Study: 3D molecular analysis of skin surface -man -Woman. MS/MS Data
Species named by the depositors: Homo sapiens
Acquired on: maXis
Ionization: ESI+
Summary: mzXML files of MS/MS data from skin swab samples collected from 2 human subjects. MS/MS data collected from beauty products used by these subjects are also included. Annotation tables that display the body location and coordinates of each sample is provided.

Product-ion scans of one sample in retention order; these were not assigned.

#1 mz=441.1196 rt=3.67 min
{439.217/83; 438.902/65; 438.224/55; 436.219/52; 433.244/59; 423.219/100; 352.132/61; 334.126/67; 297.063/59; 266.170/52; 265.168/50; 243.174/57; 227.130/57; 217.121/52; 199.124/61; 199.091/53; 192.102/51; 190.968/56; 188.100/61; 172.025/52; 166.094/60; 161.029/50; 142.036/50; 138.883/54; 133.086/78; 124.081/61; 117.096/53; 113.949/53}

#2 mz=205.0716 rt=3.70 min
{203.064/38; 191.069/52; 190.072/65; 189.135/66; 188.072/27; 178.117/39; 178.027/30; 173.063/100; 165.085/22; 163.074/44; 161.052/34; 158.001/44; 155.063/50; 149.095/36; 145.066/42; 137.097/41; 121.065/44; 116.059/40; 115.056/52}

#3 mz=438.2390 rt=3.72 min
{436.282/47; 436.235/45; 436.148/31; 435.241/100; 427.683/33; 424.274/36; 415.251/31; 397.248/39; 341.190/30; 339.990/37; 314.859/30; 309.184/36; 303.027/31; 302.189/40; 236.098/30; 221.139/54; 215.056/32; 203.143/31; 199.126/87; 195.101/31; 177.113/51; 167.070/31; 166.086/34; 159.106/32; 155.099/41; 149.053/31; 112.117/33; 109.067/36}

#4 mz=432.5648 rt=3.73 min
{430.477/66; 430.197/62; 417.265/68; 413.218/72; 406.995/56; 401.157/46; 397.175/43; 377.268/53; 333.173/58; 319.339/51; 254.160/57; 253.089/47; 251.123/45; 239.098/43; 235.072/46; 221.139/62; 207.071/49; 199.127/50; 191.075/45; 155.105/63; 154.123/58; 146.089/49; 133.084/43; 126.928/61; 125.098/47; 124.079/60; 115.077/52; 102.069/100}

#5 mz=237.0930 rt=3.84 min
{235.169/46; 235.148/52; 235.093/64; 234.078/64; 220.137/31; 219.136/69; 217.065/82; 210.106/69; 205.088/93; 196.103/84; 195.107/79; 193.121/75; 177.120/100; 154.964/85; 152.969/25; 145.016/52; 137.092/70; 95.085/79}

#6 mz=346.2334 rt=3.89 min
{344.222/17; 327.178/14; 311.218/100; 310.215/15; 307.186/14; 303.127/14; 294.221/14; 293.209/90; 275.203/14; 273.200/21; 262.063/16; 253.146/16; 249.115/14; 247.131/21; 246.115/18; 219.176/16; 215.079/15; 211.169/35; 209.138/14; 209.089/15; 197.052/16; 165.125/17; 164.084/20; 137.094/18; 121.100/14; 119.083/14; 111.042/16; 107.087/14}

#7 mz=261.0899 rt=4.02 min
{259.082/59; 244.112/73; 228.792/46; 222.111/80; 220.084/89; 217.150/48; 208.060/100; 207.079/100; 202.008/96; 197.964/55; 196.784/48; 176.988/100; 167.104/66; 157.134/91; 153.089/82; 149.131/71}

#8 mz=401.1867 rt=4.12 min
{397.156/55; 385.237/53; 371.258/53; 367.228/58; 356.357/60; 339.172/59; 334.191/69; 331.201/55; 309.092/65; 303.089/51; 294.118/51; 279.143/61; 263.315/52; 244.109/58; 239.138/55; 230.107/58; 229.093/74; 226.085/100; 220.099/52; 217.115/54; 208.077/52; 199.141/59; 179.075/91; 150.068/56; 149.078/58; 137.872/78; 125.018/56; 107.046/54}

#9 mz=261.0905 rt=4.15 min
{259.101/84; 240.883/100; 227.170/21; 227.137/54; 223.986/59; 223.079/21; 222.108/80; 218.193/74; 217.165/82; 203.067/30; 201.168/48; 198.104/79; 179.110/79; 171.099/79; 149.061/87; 145.036/95; 143.103/82; 131.087/36; 128.058/87}

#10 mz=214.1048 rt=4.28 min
{212.141/32; 208.916/48; 199.178/43; 197.155/100; 184.100/65; 177.112/60; 174.974/77; 172.105/62; 171.078/85; 125.981/60; 97.059/55}

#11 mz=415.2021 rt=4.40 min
{413.209/64; 404.826/78; 399.176/67; 396.247/81; 395.242/62; 393.124/66; 380.246/64; 379.257/88; 377.248/67; 367.132/62; 356.094/61; 314.228/61; 287.119/69; 283.194/94; 276.162/100; 259.188/75; 227.130/100; 211.143/78; 194.118/70; 182.048/64; 179.069/77; 160.076/72; 153.087/75; 133.084/80; 127.074/97; 125.056/61; 120.060/73; 103.057/72}

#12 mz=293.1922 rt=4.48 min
{291.190/36; 291.159/30; 278.223/53; 277.221/100; 274.190/32; 273.220/29; 268.706/43; 257.189/31; 248.121/50; 234.118/36; 223.156/50; 221.160/30; 216.143/44; 209.118/33; 209.086/46; 205.114/34; 189.099/33; 180.901/33; 160.170/43; 160.132/64; 157.057/33; 155.130/35; 155.108/68; 151.111/85; 138.059/42; 119.085/38; 111.078/38; 81.050/38}

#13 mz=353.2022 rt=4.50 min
{351.285/12; 351.214/100; 351.179/9; 351.136/9; 338.238/9; 336.228/14; 329.667/11; 319.193/10; 317.195/10; 296.251/11; 284.260/10; 283.134/11; 281.162/12; 279.116/10; 275.154/9; 249.744/10; 249.144/11; 248.127/9; 242.157/12; 209.049/9; 189.056/11; 177.105/13; 163.071/11; 161.093/9; 155.016/11; 133.086/10; 131.874/17; 110.971/10}

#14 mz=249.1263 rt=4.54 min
{247.183/21; 247.126/100; 231.137/22; 224.976/20; 213.099/25; 186.963/28; 181.022/16; 178.817/6; 175.082/17; 173.028/23; 155.137/20; 143.010/15; 132.096/24}

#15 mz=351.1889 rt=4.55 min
{349.248/58; 349.199/82; 349.147/52; 335.215/63; 319.168/58; 313.100/71; 309.165/72; 305.172/69; 276.159/66; 266.148/54; 265.130/100; 264.113/60; 263.163/54; 252.134/74; 247.128/60; 224.141/68; 219.140/66; 215.073/51; 199.060/58; 191.193/52; 157.052/60; 155.108/86; 143.067/68; 141.082/72; 130.102/69; 119.048/58; 111.015/57; 105.065/57}

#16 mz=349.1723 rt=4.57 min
{347.183/100; 341.172/31; 331.251/20; 319.119/29; 314.080/25; 313.174/25; 295.238/18; 292.172/19; 291.129/22; 287.189/23; 285.173/28; 275.065/18; 265.100/24; 257.119/21; 257.094/28; 253.098/27; 247.134/22; 227.125/20; 221.107/26; 219.102/23; 213.111/29; 195.140/24; 190.091/28; 184.135/33; 179.040/29; 171.099/21; 161.128/28; 147.034/29}

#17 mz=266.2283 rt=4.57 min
{264.197/100; 264.136/72; 262.228/98; 248.239/85; 247.172/48; 246.759/37; 236.239/76; 235.227/63; 234.218/76; 209.118/57; 183.081/80; 177.120/72; 164.942/57; 141.084/59; 115.839/65}

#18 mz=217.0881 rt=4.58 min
{215.082/60; 185.103/100; 182.121/55; 176.081/78; 145.002/80; 134.998/67; 76.912/76}

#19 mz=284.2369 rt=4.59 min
{282.180/15; 282.154/32; 266.249/100; 265.172/18; 265.142/28; 264.178/16; 255.138/15; 249.216/18; 247.112/20; 245.124/19; 243.230/20; 241.022/20; 239.126/23; 226.093/21; 225.149/17; 225.117/23; 224.132/19; 221.154/23; 212.084/17; 209.115/26; 208.031/21; 194.052/16; 166.094/29; 161.980/19; 136.122/26; 128.922/22; 121.064/12}

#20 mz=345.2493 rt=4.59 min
{336.155/17; 332.154/16; 329.208/17; 328.263/12; 325.226/13; 314.200/18; 312.224/11; 311.220/18; 306.174/12; 294.152/19; 293.211/18; 291.193/12; 289.180/11; 285.167/11; 263.202/10; 255.049/15; 245.133/12; 233.187/12; 226.216/100; 225.185/11; 209.089/11; 196.092/14; 184.075/11; 183.095/13; 182.065/14; 181.064/14; 155.107/47; 123.112/11}

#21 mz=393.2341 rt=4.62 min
{393.233/92; 391.251/77; 391.211/91; 391.173/59; 378.285/57; 377.268/100; 375.349/63; 375.168/54; 373.255/57; 371.193/59; 363.140/53; 361.204/53; 351.151/67; 335.190/55; 333.206/62; 318.209/52; 300.938/55; 297.215/75; 283.191/70; 279.130/56; 276.202/57; 260.815/71; 258.164/69; 251.048/60; 227.035/64; 214.088/59; 205.094/60; 143.108/57}

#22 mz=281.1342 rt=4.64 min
{263.202/61; 248.212/69; 242.074/73; 241.220/66; 235.099/82; 225.091/79; 224.127/76; 219.014/68; 213.120/87; 213.091/66; 212.078/76; 211.111/77; 211.072/76; 187.140/65; 181.053/65; 175.112/81; 173.131/61; 170.086/74; 147.109/69; 147.082/76; 137.129/63; 117.069/85; 114.125/100; 110.092/61; 109.065/63; 107.048/74; 105.075/68; 103.057/60}

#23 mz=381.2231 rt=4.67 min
{379.254/70; 379.208/100; 378.731/80; 365.115/72; 363.231/65; 359.109/65; 327.232/58; 323.245/82; 317.103/53; 289.183/88; 280.175/55; 279.233/62; 269.708/68; 267.032/83; 263.092/78; 254.078/90; 253.117/92; 239.150/97; 232.252/55; 227.134/58; 222.165/55; 221.110/70; 197.027/57; 191.144/58; 191.105/62; 176.107/50; 166.017/70; 89.952/90}

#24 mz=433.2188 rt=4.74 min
{431.281/100; 431.211/73; 422.248/85; 417.212/81; 416.164/68; 414.263/81; 413.253/68; 399.272/69; 399.241/69; 397.223/71; 385.239/73; 377.226/71; 371.021/81; 353.235/81; 349.251/81; 345.176/82; 325.137/82; 314.666/69; 277.143/76; 245.141/74; 235.756/73; 230.137/94; 228.052/69; 205.157/73; 139.054/97; 133.084/76; 113.058/77; 105.063/77}

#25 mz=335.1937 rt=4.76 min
{333.203/46; 333.162/100; 326.153/65; 318.181/66; 316.242/54; 315.220/48; 299.201/52; 293.173/46; 290.918/59; 263.079/42; 260.870/29; 259.172/43; 249.150/49; 243.213/73; 227.875/53; 226.154/76; 209.147/42; 207.057/38; 195.023/27; 184.100/42; 183.138/39; 173.091/71; 134.867/49; 125.096/43; 121.098/58; 116.053/27; 106.044/27; 102.895/23}

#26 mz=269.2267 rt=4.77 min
{267.192/32; 267.157/100; 258.119/49; 253.124/36; 252.779/25; 251.231/39; 251.202/30; 249.191/32; 249.141/39; 246.091/39; 225.111/33; 207.140/23; 171.066/30; 154.076/30; 153.119/38; 146.061/36; 145.052/38; 136.127/33; 133.095/29; 125.105/38; 123.117/38; 109.108/43; 98.109/31; 97.105/35; 95.085/35}

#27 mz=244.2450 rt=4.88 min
{234.036/51; 225.120/100; 219.940/68; 213.079/81; 205.052/53; 203.800/44; 201.064/19; 192.061/90; 191.150/68; 183.052/78; 179.987/69; 167.078/75; 161.000/81; 160.972/66; 151.036/58; 132.988/59; 128.981/80; 128.061/61; 115.959/75; 109.068/56}

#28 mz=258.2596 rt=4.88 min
{256.141/87; 249.063/45; 233.130/78; 231.047/62; 227.143/53; 227.110/95; 224.160/73; 221.125/77; 220.082/78; 204.849/90; 202.166/63; 189.072/100; 168.969/40; 163.062/48; 160.104/48; 119.076/77; 101.059/82; 100.085/78; 90.904/77}

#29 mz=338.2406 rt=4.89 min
{336.217/73; 335.171/16; 328.710/70; 322.205/56; 320.130/40; 319.094/54; 309.113/61; 309.071/73; 301.899/49; 301.229/100; 293.225/39; 281.175/50; 277.182/73; 275.207/29; 262.209/67; 261.201/51; 235.136/46; 233.120/61; 222.144/53; 201.166/76; 184.074/87; 172.067/87; 171.144/61; 169.088/47; 167.089/29; 131.001/40; 107.051/59; 94.070/70}

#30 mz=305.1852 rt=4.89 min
{303.159/83; 300.231/63; 289.176/79; 285.271/87; 270.127/100; 266.142/92; 260.112/100; 256.877/92; 253.035/54; 245.074/83; 231.080/92; 229.091/52; 228.874/60; 225.036/92; 222.123/71; 222.082/52; 218.046/62; 206.122/75; 203.990/17; 192.992/75; 190.114/54; 187.107/83; 179.200/71; 178.075/83; 172.210/44; 152.907/69; 135.117/60; 130.066/77}

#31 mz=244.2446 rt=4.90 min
{242.145/65; 231.089/71; 229.208/55; 221.892/48; 216.129/80; 215.120/91; 211.042/44; 207.851/58; 202.183/68; 195.814/35; 193.116/56; 191.059/64; 185.773/45; 183.143/44; 183.100/32; 183.063/100; 181.065/47; 171.097/74; 161.136/82; 158.066/41; 122.097/23}

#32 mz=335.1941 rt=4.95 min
{333.205/100; 333.165/56; 332.183/20; 315.380/32; 296.129/30; 295.006/22; 294.101/15; 289.014/17; 280.945/15; 279.127/29; 279.034/13; 263.745/26; 262.928/12; 260.134/24; 233.218/25; 224.980/23; 224.097/18; 217.835/11; 211.201/21; 211.129/17; 201.067/26; 199.088/27; 185.112/11; 183.141/14; 171.107/22; 164.991/18; 125.061/20; 107.071/24}

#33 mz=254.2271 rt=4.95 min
{230.125/95; 225.246/82; 220.176/69; 219.206/75; 219.176/76; 216.184/51; 214.121/62; 201.163/47; 194.000/75; 191.100/67; 163.067/93; 155.192/18; 155.108/51; 135.001/100; 131.046/49; 109.101/76; 98.117/31; 95.047/62}

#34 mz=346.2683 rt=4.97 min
{344.310/22; 344.296/17; 344.264/21; 336.651/15; 327.136/18; 314.169/13; 309.218/16; 308.851/17; 297.902/12; 297.298/13; 296.763/13; 295.229/15; 274.096/17; 270.219/17; 237.290/20; 228.208/23; 227.201/100; 205.015/19; 192.049/16; 181.132/17; 165.093/16; 149.022/14; 141.054/12; 137.060/18; 136.007/12; 115.959/16; 108.054/18; 97.060/13}

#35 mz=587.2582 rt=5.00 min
{585.333/58; 585.316/41; 585.299/75; 584.305/100; 569.305/65; 567.303/39; 523.086/38; 491.155/46; 439.227/50; 430.268/38; 429.914/47; 427.244/51; 394.215/46; 354.227/40; 349.200/44; 345.210/39; 331.339/49; 298.215/38; 295.106/45; 261.127/37; 260.144/55; 237.182/40; 230.246/47; 177.052/37; 129.067/42; 127.108/42; 124.082/43; 107.082/58}

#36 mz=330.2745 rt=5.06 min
{328.193/11; 324.700/11; 312.292/45; 310.119/13; 302.744/11; 295.277/41; 294.281/100; 293.130/12; 277.258/13; 277.219/11; 264.265/11; 261.784/13; 261.118/11; 257.126/11; 257.091/11; 237.225/11; 228.235/14; 227.077/11; 225.126/12; 208.029/13; 140.113/12; 133.101/13; 125.059/12; 123.113/13; 119.979/10; 110.057/13; 98.080/11; 95.082/11}

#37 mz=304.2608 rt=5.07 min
{302.273/42; 302.183/42; 302.152/33; 288.207/26; 287.292/37; 287.066/36; 286.277/35; 285.154/29; 282.174/46; 273.168/44; 270.871/27; 268.261/100; 263.112/30; 259.213/59; 258.267/43; 256.262/46; 247.210/55; 247.129/48; 245.892/47; 235.130/36; 187.097/45; 186.050/60; 174.028/43; 168.140/43; 166.079/55; 143.111/46; 137.135/47; 128.984/38}

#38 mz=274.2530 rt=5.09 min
{272.258/23; 272.208/12; 257.180/25; 256.262/100; 254.246/24; 249.918/8; 238.253/22; 234.179/17; 227.251/19; 226.255/28; 222.195/22; 221.223/22; 211.057/14; 195.143/17; 185.120/12; 182.052/20; 173.058/18; 112.083/18; 105.065/19; 95.080/18}

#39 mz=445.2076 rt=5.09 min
{443.349/73; 443.201/58; 442.754/50; 441.536/77; 438.314/55; 438.068/62; 434.753/58; 430.219/54; 429.258/57; 387.217/51; 365.024/51; 350.205/65; 325.296/52; 307.263/55; 301.170/55; 295.191/56; 285.177/70; 282.275/58; 241.140/67; 236.123/72; 233.069/55; 171.137/100; 167.112/56; 153.087/56; 151.031/58; 149.129/50; 147.121/60; 117.100/54}

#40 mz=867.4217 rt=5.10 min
{864.840/61; 863.448/100; 832.302/47; 804.707/46; 763.783/78; 723.209/47; 717.803/49; 700.358/50; 674.832/46; 637.430/59; 555.187/50; 545.226/57; 533.363/49; 521.226/48; 459.201/44; 403.232/52; 352.156/51; 324.180/46; 248.068/50; 247.076/43; 228.269/45; 177.052/74; 173.055/53; 172.140/54; 168.083/65; 151.109/44; 145.026/48; 128.086/50}

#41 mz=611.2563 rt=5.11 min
{609.412/58; 608.324/45; 606.346/47; 593.401/48; 580.465/44; 574.817/44; 567.341/54; 492.293/51; 461.250/46; 391.261/51; 366.154/49; 333.243/66; 294.153/46; 288.284/44; 258.100/50; 241.140/45; 237.115/50; 225.049/60; 211.094/51; 207.057/46; 202.218/53; 189.242/55; 189.086/46; 179.107/45; 171.102/100; 168.078/48; 127.077/44; 97.028/45}

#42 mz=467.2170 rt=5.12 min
{465.283/73; 465.246/100; 464.890/28; 464.772/35; 464.732/28; 459.278/26; 456.784/37; 456.262/60; 446.207/32; 425.748/42; 403.739/29; 387.664/38; 342.653/28; 337.193/29; 334.178/25; 331.176/25; 309.201/27; 305.183/27; 296.149/27; 289.143/33; 256.195/28; 239.166/30; 224.165/33; 195.118/30; 172.142/50; 171.084/25; 166.002/30; 111.078/28}

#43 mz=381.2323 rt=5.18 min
{379.282/39; 379.250/100; 379.210/69; 377.760/45; 363.251/50; 363.215/45; 351.178/48; 350.257/50; 347.188/51; 323.067/51; 311.262/40; 309.131/48; 295.154/81; 268.211/42; 267.231/50; 263.241/47; 262.119/64; 234.825/47; 213.083/50; 209.147/48; 190.002/53; 184.069/50; 171.105/50; 168.954/44; 167.089/48; 158.084/44; 125.095/49; 108.989/39}

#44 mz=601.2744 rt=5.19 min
{599.275/28; 598.330/41; 583.310/23; 567.272/17; 559.293/18; 556.783/18; 467.151/23; 456.153/17; 452.349/17; 425.252/23; 413.219/100; 409.208/18; 397.229/49; 337.190/20; 330.134/21; 309.072/18; 307.217/19; 295.304/19; 289.177/21; 277.222/18; 274.153/17; 227.125/19; 212.099/19; 204.107/23; 169.099/18; 137.067/21; 123.035/22; 75.978/23}

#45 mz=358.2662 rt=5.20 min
{341.137/67; 340.219/55; 330.698/81; 326.115/86; 323.228/97; 323.178/40; 322.213/74; 319.191/100; 316.976/71; 301.150/64; 299.229/36; 278.220/52; 267.140/69; 266.172/78; 265.182/71; 240.168/57; 239.949/60; 225.141/79; 211.800/62; 210.228/53; 173.081/88; 156.109/55; 151.075/74; 145.113/45; 137.127/90; 133.066/71; 105.069/98; 93.069/71}

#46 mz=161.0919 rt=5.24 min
{159.139/64; 158.961/68; 147.090/59; 146.083/78; 145.074/85; 142.030/66; 133.080/86; 121.965/76; 121.938/100}

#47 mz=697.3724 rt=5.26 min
{697.362/30; 695.393/100; 695.155/30; 654.241/31; 509.325/68; 498.837/30; 496.300/31; 491.330/33; 489.111/31; 482.260/37; 469.256/30; 404.191/29; 397.200/39; 393.310/39; 390.196/32; 371.315/31; 368.259/38; 337.241/35; 335.303/47; 313.200/30; 286.271/46; 283.091/37; 247.135/30; 229.124/34; 223.136/37; 142.124/34; 133.057/30; 110.051/36}

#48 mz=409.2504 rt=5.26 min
{407.274/51; 407.231/58; 407.154/61; 395.208/43; 391.242/45; 389.323/53; 377.749/56; 371.260/57; 367.122/52; 357.242/49; 350.671/58; 349.174/61; 348.095/49; 347.199/57; 339.258/51; 304.193/40; 293.181/100; 280.069/55; 275.197/43; 269.265/47; 257.043/53; 257.005/50; 254.205/61; 247.085/58; 198.082/50; 154.007/44; 141.064/49; 111.116/45}

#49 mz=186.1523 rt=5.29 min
{171.111/100; 167.138/91; 145.948/23; 145.929/89; 145.101/61; 144.995/68; 137.135/71; 129.049/70; 128.105/79; 128.036/77; 127.088/61; 123.046/45; 114.085/77}

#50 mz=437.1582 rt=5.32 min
{435.277/100; 435.213/55; 435.058/47; 428.232/48; 427.261/47; 427.002/48; 412.059/57; 399.258/45; 393.193/56; 387.159/71; 379.251/59; 365.808/48; 361.100/55; 332.663/61; 328.163/45; 310.210/48; 304.114/53; 300.108/61; 262.010/54; 261.009/60; 249.082/60; 241.929/51; 232.062/49; 181.092/53; 177.089/45; 127.110/51; 123.117/61; 75.950/48}

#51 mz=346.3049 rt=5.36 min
{344.187/61; 329.278/45; 328.293/56; 326.169/47; 323.121/69; 311.161/66; 309.289/61; 303.143/84; 302.146/100; 287.164/58; 286.709/64; 285.245/55; 285.199/56; 283.091/77; 264.114/66; 255.254/86; 249.025/50; 240.230/50; 222.180/64; 210.130/73; 209.067/59; 203.130/56; 171.097/58; 139.071/70; 111.079/45; 111.049/58; 97.005/62; 91.052/70}
